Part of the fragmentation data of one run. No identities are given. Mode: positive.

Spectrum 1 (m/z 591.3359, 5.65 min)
strong (>30%): 343.1752 591.3350
medium (5-30%): 164.0755 136.0798 211.1296 466.2476 180.1077 225.1452
weak (<5%): 283.1517 467.2533

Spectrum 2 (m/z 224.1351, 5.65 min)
strong (>30%): 224.1347 93.0727 165.0596
medium (5-30%): 121.0685 79.0566 91.0569 58.0671 60.0828 119.0529 95.0520

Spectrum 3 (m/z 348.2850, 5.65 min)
strong (>30%): 173.1225 67.0563 109.1045 81.0724 277.2246 155.1113
medium (5-30%): 195.1442 295.2346 95.0885 55.0562

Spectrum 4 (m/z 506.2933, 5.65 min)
strong (>30%): 355.2735 373.2844
medium (5-30%): 159.1217 213.1700 95.0884 119.0892 81.0723 133.1053 145.1057 93.0726

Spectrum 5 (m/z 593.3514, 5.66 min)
strong (>30%): 344.1828 593.3506 343.1751 285.1682
medium (5-30%): 468.2622 211.1292 136.0798 164.0755 225.1451 180.1073

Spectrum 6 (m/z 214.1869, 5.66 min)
strong (>30%): 95.0884 81.0723 67.0564
medium (5-30%): 161.1375 179.1485 109.1045 69.0720 55.0562 83.0880 85.0673

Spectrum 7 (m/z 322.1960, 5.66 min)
strong (>30%): 57.0355 111.0838 99.0470 55.0563 95.0884 69.0356 113.0633 83.0517
medium (5-30%): 85.0674 97.0677

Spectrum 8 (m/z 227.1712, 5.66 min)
strong (>30%): 209.1599
medium (5-30%): 57.0719 123.0843 169.0912 153.0955 227.1701 109.0681 121.1050
weak (<5%): 125.0999 118.9709

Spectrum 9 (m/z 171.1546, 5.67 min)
strong (>30%): 72.0466 171.1544 89.0736 83.0880
medium (5-30%): 55.0562 111.0839 100.1148 148.9817 130.9704
weak (<5%): 113.8976

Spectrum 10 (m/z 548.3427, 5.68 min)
strong (>30%): 397.3212 468.3828 415.3320
medium (5-30%): 379.3118 109.1045 81.0723 95.0885 159.1217 119.0890 93.0728

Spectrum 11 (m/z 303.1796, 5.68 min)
strong (>30%): 303.1788 180.1075 243.1562
medium (5-30%): 124.0793 120.0843 215.1236 138.0952 121.0923 166.0912 148.0797

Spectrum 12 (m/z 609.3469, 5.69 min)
strong (>30%): 166.0913 148.0801 168.1071 293.1947 291.1790 150.0961 108.0841
medium (5-30%): 180.1073 106.0685 301.1633

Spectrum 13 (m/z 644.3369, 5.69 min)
strong (>30%): 180.1073 162.0962 206.0873
medium (5-30%): 148.0802 644.3376 181.1109 419.2297 124.0793 216.1084 138.0955

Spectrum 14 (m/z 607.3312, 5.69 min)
strong (>30%): 166.0914 180.1074 148.0802 291.1790 303.1791
medium (5-30%): 124.0794 305.1592 136.1164 301.1629 106.0681

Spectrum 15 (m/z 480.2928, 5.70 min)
strong (>30%): 126.0258 462.2804
medium (5-30%): 480.2927 337.2615 159.1217 95.0883 121.1047 133.1053 93.0726 91.0572

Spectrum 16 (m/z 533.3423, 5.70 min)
strong (>30%): 462.2808 126.0257 480.2916 337.2623
medium (5-30%): 498.3028 319.2514 209.1387 159.1217 227.1496 119.0892

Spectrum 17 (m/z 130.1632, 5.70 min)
strong (>30%): 130.1630 88.1148
medium (5-30%): 87.0067 74.0987 74.0256 57.0718 78.0010
weak (<5%): 84.0834 113.9671 85.0674

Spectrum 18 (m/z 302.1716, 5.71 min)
strong (>30%): 302.1714 243.1562
medium (5-30%): 287.1477 227.1244 99.0470 97.0677 213.1090 157.0904 113.0632 198.1336

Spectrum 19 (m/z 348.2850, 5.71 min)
strong (>30%): 173.1225 67.0563 109.1044 155.1114 81.0723 277.2242
medium (5-30%): 93.0727 195.1442 295.2354 55.0562

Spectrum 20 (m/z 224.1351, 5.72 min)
strong (>30%): 224.1348 93.0727 165.0596
medium (5-30%): 79.0566 121.0685 91.0570 58.0671 60.0827 119.0527 113.9671

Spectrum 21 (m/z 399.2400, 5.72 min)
strong (>30%): 168.1071 107.0523 108.0840 274.1520 293.1942 399.2389
medium (5-30%): 150.0960 214.1295 275.1837 83.0879

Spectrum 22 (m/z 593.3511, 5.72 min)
strong (>30%): 344.1826 593.3503 343.1752 285.1682
medium (5-30%): 211.1292 136.0798 468.2627 164.0755 225.1452 212.1370

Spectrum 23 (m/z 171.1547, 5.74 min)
strong (>30%): 171.1548 72.0467 89.0737
medium (5-30%): 83.0880 55.0562 100.1154
weak (<5%): 111.0840 89.9427 93.0728 113.0637

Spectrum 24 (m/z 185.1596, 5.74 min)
strong (>30%): 117.9834 123.1207 116.9755 114.9599
medium (5-30%): 85.0674 69.0721 109.1047 167.1480 115.9675 161.9743

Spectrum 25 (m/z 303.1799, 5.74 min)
strong (>30%): 303.1790 243.1563
medium (5-30%): 180.1074 124.0798 166.0914 215.1246 228.1318 120.0845 148.0800 244.1604

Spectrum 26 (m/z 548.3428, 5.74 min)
strong (>30%): 397.3218 468.3824 415.3329
medium (5-30%): 379.3105 109.1043 81.0723 145.1055 107.0887 159.1218 95.0883

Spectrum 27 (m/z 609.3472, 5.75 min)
strong (>30%): 180.1073 166.0918 301.1637 305.1588
medium (5-30%): 287.1479 484.2596 148.0802 591.3348 466.2472 347.1704

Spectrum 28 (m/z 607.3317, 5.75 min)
strong (>30%): 180.1074 303.1794 301.1641
medium (5-30%): 124.0792 305.1588 287.1477 136.1161 245.1345 359.1723 138.0950

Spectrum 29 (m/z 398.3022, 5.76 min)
strong (>30%): 327.2411 345.2522 253.2026
medium (5-30%): 145.1057 273.1393 159.1215 272.1363 143.0897 147.1211 107.0887

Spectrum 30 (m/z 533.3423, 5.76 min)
strong (>30%): 462.2810 126.0258 480.2917
medium (5-30%): 337.2621 498.3035 209.1386 319.2515 227.1499 199.1543 159.1217

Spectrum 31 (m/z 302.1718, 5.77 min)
strong (>30%): 302.1714 243.1564 287.1475
medium (5-30%): 99.0473 227.1242 97.0683 157.0908 213.1088 101.0627 167.1115

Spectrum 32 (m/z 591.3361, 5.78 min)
strong (>30%): 343.1752 591.3350
medium (5-30%): 136.0798 164.0755 211.1291 225.1450 180.1071
weak (<5%): 466.2471 283.1526

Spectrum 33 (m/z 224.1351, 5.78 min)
strong (>30%): 224.1347 93.0727 165.0596
medium (5-30%): 79.0566 121.0685 91.0570 58.0671 60.0828 119.0527
weak (<5%): 95.0519

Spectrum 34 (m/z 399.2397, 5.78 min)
strong (>30%): 168.1070 108.0840 107.0523 274.1517 293.1948 399.2399
medium (5-30%): 214.1288 150.0957 83.0881 275.1830

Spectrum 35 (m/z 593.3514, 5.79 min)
strong (>30%): 344.1829 593.3506 343.1754 285.1682
medium (5-30%): 211.1293 164.0755 136.0799 225.1452 212.1373 468.2632

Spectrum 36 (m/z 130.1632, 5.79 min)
strong (>30%): 130.1630 88.1148
medium (5-30%): 87.0068 74.0987 74.0259 57.0718
weak (<5%): 84.0834 113.9674 78.0013 84.0466

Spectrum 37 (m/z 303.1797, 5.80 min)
strong (>30%): 303.1790 243.1564 180.1074
medium (5-30%): 124.0795 215.1249 166.0914 148.0802 120.0845 228.1314 230.1479

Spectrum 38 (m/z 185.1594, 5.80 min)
strong (>30%): 123.1206 117.9833 116.9754
medium (5-30%): 114.9599 69.0720 85.0673 109.1045 115.9676 132.9707 83.0880

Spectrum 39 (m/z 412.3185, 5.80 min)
strong (>30%): 341.2573 359.2686
medium (5-30%): 171.1220 107.0888 281.2344 119.0893 159.1217 93.0727 323.2459 105.0729

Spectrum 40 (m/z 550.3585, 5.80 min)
strong (>30%): 399.3375 417.3483 381.3259 109.1045
medium (5-30%): 81.0723 145.1053 93.0725 95.0886 363.3145 105.0731

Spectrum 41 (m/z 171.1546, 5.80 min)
strong (>30%): 171.1544 72.0466 89.0736
medium (5-30%): 83.0879 55.0562 100.1150 111.0837 148.9813
weak (<5%): 130.9703

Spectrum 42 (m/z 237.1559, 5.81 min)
strong (>30%): 179.1120 137.1003 159.1217
medium (5-30%): 123.0841 177.1327 161.1014 119.0892 135.1210 95.0885
weak (<5%): 107.0888

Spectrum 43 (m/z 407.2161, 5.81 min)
strong (>30%): 126.0259 69.0720 252.0436 195.1261 362.1566
medium (5-30%): 237.1380 93.0726 407.2144 85.0132 97.0136

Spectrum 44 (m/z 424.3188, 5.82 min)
strong (>30%): 353.2577 371.2686 335.2468 389.2798
medium (5-30%): 271.1772 235.1552 317.2358 143.0900 157.1059 209.1386

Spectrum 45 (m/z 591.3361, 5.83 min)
strong (>30%): 343.1752 591.3349
medium (5-30%): 164.0756 136.0799 211.1293 466.2477 180.1074 225.1453
weak (<5%): 467.2543 299.1480

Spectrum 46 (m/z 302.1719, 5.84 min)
strong (>30%): 302.1714 243.1564
medium (5-30%): 287.1480 227.1248 99.0470 97.0680 127.0796 101.0628 167.1119 113.0632

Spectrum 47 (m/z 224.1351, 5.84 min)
strong (>30%): 224.1349 93.0727 165.0597
medium (5-30%): 121.0686 79.0567 91.0571 58.0671 119.0530 60.0828
weak (<5%): 95.0521

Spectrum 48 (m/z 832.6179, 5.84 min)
strong (>30%): 353.2581 389.2802 335.2465 371.2685 424.3174
medium (5-30%): 355.2729 271.1776 391.2950 373.2852 253.1657

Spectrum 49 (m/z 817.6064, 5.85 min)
strong (>30%): 355.2735 373.2843 391.2952 159.1218
medium (5-30%): 105.0731 95.0882 81.0723 133.1052 337.2631 147.1210

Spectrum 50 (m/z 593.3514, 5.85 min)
strong (>30%): 344.1829 593.3507 343.1755 285.1683
medium (5-30%): 211.1293 136.0799 468.2636 225.1451 164.0755 271.1522

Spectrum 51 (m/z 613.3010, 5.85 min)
strong (>30%): 462.2807 126.0258 480.2919 498.3037 337.2627
medium (5-30%): 209.1390 319.2517 516.3160 227.1501 208.0702

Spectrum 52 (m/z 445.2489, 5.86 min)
strong (>30%): 445.2484
medium (5-30%): 119.0895 165.0961
weak (<5%): 127.1593 404.7008 207.7934 107.0879 69.0359 371.6629 175.0298

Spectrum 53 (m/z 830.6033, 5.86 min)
strong (>30%): 353.2572 407.2910 389.2804 371.2696 335.2476 424.3171
medium (5-30%): 271.1773 317.2364 157.1058 253.1669

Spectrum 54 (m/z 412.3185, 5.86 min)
strong (>30%): 341.2574 359.2683
medium (5-30%): 171.1220 159.1217 107.0888 105.0730 119.0892 323.2469 95.0885 281.2346

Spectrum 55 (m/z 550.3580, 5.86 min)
strong (>30%): 381.3264 399.3372 417.3482
medium (5-30%): 109.1045 81.0724 145.1058 105.0731 107.0886 119.0892 95.0886

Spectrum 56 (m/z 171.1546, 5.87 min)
strong (>30%): 72.0466 171.1543 89.0736
medium (5-30%): 83.0880 55.0562 100.1152 111.0841
weak (<5%): 111.0476 108.9341

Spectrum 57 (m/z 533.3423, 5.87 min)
strong (>30%): 462.2809 126.0258 480.2919
medium (5-30%): 337.2626 209.1387 498.3035 319.2514 208.0703 227.1501 199.1540

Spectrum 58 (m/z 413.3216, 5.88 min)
strong (>30%): 342.2610 341.2575 360.2715
medium (5-30%): 359.2678 95.0886 171.1212 107.0885 105.0729 159.1216 213.1697

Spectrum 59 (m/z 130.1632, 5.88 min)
strong (>30%): 130.1631 88.1148
medium (5-30%): 74.0986 87.0067 74.0259 57.0718
weak (<5%): 84.0835 70.0673 85.0672 86.0989

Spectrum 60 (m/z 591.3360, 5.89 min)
strong (>30%): 343.1753 591.3349
medium (5-30%): 136.0798 164.0756 466.2472 211.1292 180.1076 225.1456
weak (<5%): 299.1476 283.1523

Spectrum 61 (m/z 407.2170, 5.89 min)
strong (>30%): 353.2576 371.2689 243.1451 389.2799
medium (5-30%): 307.2513 213.1698 335.2465 157.1058 145.1056 105.0730

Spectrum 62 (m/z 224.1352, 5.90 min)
strong (>30%): 224.1348 93.0727 165.0596
medium (5-30%): 121.0686 79.0566 91.0570 58.0671 119.0526 60.0828 113.9671

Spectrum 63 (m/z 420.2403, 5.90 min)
strong (>30%): 295.1530 166.0912 130.0691 71.0877
medium (5-30%): 149.0282 57.0719 85.1039 291.1785 180.1074 97.0675

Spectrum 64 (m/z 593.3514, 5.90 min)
strong (>30%): 344.1827 593.3504 343.1753 285.1682
medium (5-30%): 468.2628 164.0756 211.1291 225.1450 136.0799 180.1073

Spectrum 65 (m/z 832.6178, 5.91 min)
strong (>30%): 389.2802 353.2577 335.2472 371.2693 424.3186
medium (5-30%): 391.2932 355.2722 271.1772 373.2842 145.1058

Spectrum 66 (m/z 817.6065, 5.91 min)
strong (>30%): 355.2735 373.2848 159.1215 391.2964
medium (5-30%): 105.0732 95.0883 133.1052 145.1058 147.1217 81.0724

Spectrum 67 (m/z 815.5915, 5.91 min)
strong (>30%): 353.2580 371.2672 373.2852 335.2456 389.2797 355.2704
medium (5-30%): 271.1774 95.0884 145.1055 235.1547

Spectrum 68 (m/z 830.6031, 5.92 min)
strong (>30%): 353.2581 389.2793 407.2913 371.2699 424.3177 335.2469
medium (5-30%): 235.1550 271.1768 143.0897 243.1452

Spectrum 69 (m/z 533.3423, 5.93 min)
strong (>30%): 462.2811 126.0258 480.2921
medium (5-30%): 337.2625 209.1388 498.3039 319.2517 227.1499 159.1218 145.1057

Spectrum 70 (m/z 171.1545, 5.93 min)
strong (>30%): 171.1544 72.0466 89.0737
medium (5-30%): 83.0881 55.0562 100.1149
weak (<5%): 93.0729 148.9809 111.0835 125.0992

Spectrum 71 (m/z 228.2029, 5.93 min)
strong (>30%): 95.0884 81.0724 109.1045 67.0564 175.1537 83.0880 55.0562
medium (5-30%): 69.0721 97.1042 193.1653

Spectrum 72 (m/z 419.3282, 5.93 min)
strong (>30%): 71.0877 149.0278 57.0719 85.1036
medium (5-30%): 295.1527 119.0527 127.1522 130.0693 117.0438
weak (<5%): 56.9030

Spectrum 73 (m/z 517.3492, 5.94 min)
strong (>30%): 464.2964 126.0258
medium (5-30%): 107.0887 463.2858 482.3071 81.0723 95.0883 159.1217 145.1051 149.1371

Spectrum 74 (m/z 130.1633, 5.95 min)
strong (>30%): 130.1631 88.1148
medium (5-30%): 87.0066 74.0987 57.0719 74.0260
weak (<5%): 78.0012 84.0832 113.9671 86.0989

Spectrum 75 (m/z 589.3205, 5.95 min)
strong (>30%): 589.3189 346.2014 464.2315 465.2402 333.1937
medium (5-30%): 348.2180 406.2243 392.2071 299.1470 421.2441

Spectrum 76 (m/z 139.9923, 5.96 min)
strong (>30%): 116.9755
medium (5-30%): 57.9368 58.0670 70.0672 115.8693 83.0624 66.0778 100.1104
weak (<5%): 57.0772

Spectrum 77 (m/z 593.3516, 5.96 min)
strong (>30%): 344.1829 593.3504 343.1751 285.1681
medium (5-30%): 180.1075 468.2630 136.0800 211.1291 164.0756 225.1456

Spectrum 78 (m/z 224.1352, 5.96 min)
strong (>30%): 224.1348 93.0727 165.0596
medium (5-30%): 121.0685 79.0566 91.0570 58.0671 60.0829 119.0526 113.9672

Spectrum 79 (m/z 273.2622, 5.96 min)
strong (>30%): 228.2021 95.0882
medium (5-30%): 175.1535 193.1647 109.1045 81.0723 211.1748 67.0562 55.0561 69.0723

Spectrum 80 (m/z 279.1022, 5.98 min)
strong (>30%): 279.1016 219.0636 149.0279
medium (5-30%): 201.0525 173.0567 81.0724
weak (<5%): 57.0719 92.0521 95.0522 95.0887

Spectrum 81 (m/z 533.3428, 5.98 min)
strong (>30%): 462.2811 126.0259 480.2927
medium (5-30%): 337.2624 209.1391 498.3040 319.2515 227.1503 159.1217 199.1541

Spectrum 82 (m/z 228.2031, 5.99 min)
strong (>30%): 95.0885 109.1046 67.0564 81.0724 175.1536 83.0881 55.0562
medium (5-30%): 193.1647 97.1042 69.0720

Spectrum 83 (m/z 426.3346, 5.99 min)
strong (>30%): 355.2736 373.2849
medium (5-30%): 105.0731 145.1057 133.1054 95.0883 119.0891 81.0724 107.0889 93.0728

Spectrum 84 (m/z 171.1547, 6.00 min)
strong (>30%): 72.0466 171.1544 89.0736
medium (5-30%): 55.0562 83.0880 100.1150 111.0832 148.9827
weak (<5%): 143.1432 130.9700

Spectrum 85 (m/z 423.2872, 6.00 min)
strong (>30%): 405.2755 93.0727
medium (5-30%): 95.0884 341.2581 423.2869 81.0723 145.1055 105.0733 107.0886 119.0895

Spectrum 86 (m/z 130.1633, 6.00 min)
strong (>30%): 130.1631 88.1148
medium (5-30%): 87.0067 74.0987 57.0719 74.0260
weak (<5%): 78.0012 113.9670 84.0835 86.0990

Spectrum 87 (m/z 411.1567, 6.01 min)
strong (>30%): 107.0524
medium (5-30%): 287.1001 193.0554 299.1005 179.0389 141.0587 317.1111 305.1111 167.0389 153.0591

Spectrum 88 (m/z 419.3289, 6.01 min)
strong (>30%): 149.0279 71.0877 85.1037 57.0719
medium (5-30%): 141.8793 327.1703 102.1109
weak (<5%): 152.1036

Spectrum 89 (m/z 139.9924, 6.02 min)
strong (>30%): 116.9755
medium (5-30%): 57.9368 58.0672 57.0348 61.0023 69.0722

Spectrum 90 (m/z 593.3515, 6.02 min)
strong (>30%): 344.1830 593.3505 343.1754 285.1685
medium (5-30%): 180.1074 468.2627 164.0755 136.0797 211.1292 212.1371

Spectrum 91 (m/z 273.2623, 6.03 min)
strong (>30%): 228.2027 95.0885
medium (5-30%): 175.1538 81.0723 109.1045 193.1647 97.1043 83.0880 211.1753 67.0564

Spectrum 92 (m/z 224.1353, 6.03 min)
strong (>30%): 224.1350 93.0728 165.0596
medium (5-30%): 121.0686 79.0566 91.0571 58.0671 113.9676 119.0527 60.0829

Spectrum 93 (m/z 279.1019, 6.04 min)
strong (>30%): 279.1017 149.0280 219.0637 201.0526
weak (<5%): 173.0568 57.0718 124.0907 81.0727 130.0447 54.9302

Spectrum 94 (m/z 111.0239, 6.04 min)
strong (>30%): 88.0069 97.0126
medium (5-30%): 70.0672
weak (<5%): 55.0561 79.0013 106.0174

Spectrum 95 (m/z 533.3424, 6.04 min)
strong (>30%): 462.2809 126.0258 480.2925 337.2626
medium (5-30%): 209.1389 498.3036 319.2515 227.1504 159.1215 157.1062

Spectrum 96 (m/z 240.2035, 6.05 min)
strong (>30%): 95.0885 81.0723 67.0563 223.1764 121.1050
medium (5-30%): 93.0728 79.0566 240.2029 187.1543 107.0887

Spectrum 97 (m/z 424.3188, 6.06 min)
strong (>30%): 371.2691 353.2579
medium (5-30%): 389.2798 145.1057 81.0723 95.0885 157.1065 159.1221 335.2466 197.1389

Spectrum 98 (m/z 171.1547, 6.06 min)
strong (>30%): 72.0466 89.0736 171.1544
medium (5-30%): 83.0879 55.0562
weak (<5%): 148.9815 111.0839 87.9650 100.1151 120.0003

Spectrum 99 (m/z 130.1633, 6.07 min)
strong (>30%): 130.1631 88.1148
medium (5-30%): 87.0068 74.0987 57.0719 74.0258 84.0832
weak (<5%): 78.0010 113.9671 86.0991

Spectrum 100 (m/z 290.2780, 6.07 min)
strong (>30%): 290.2776 242.2551 88.0784
medium (5-30%): 56.0515 74.0622 57.0718 58.0671 118.0900 122.0848
weak (<5%): 71.0877

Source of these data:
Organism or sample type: Mus musculus
MS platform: Q Exactive
Dataset: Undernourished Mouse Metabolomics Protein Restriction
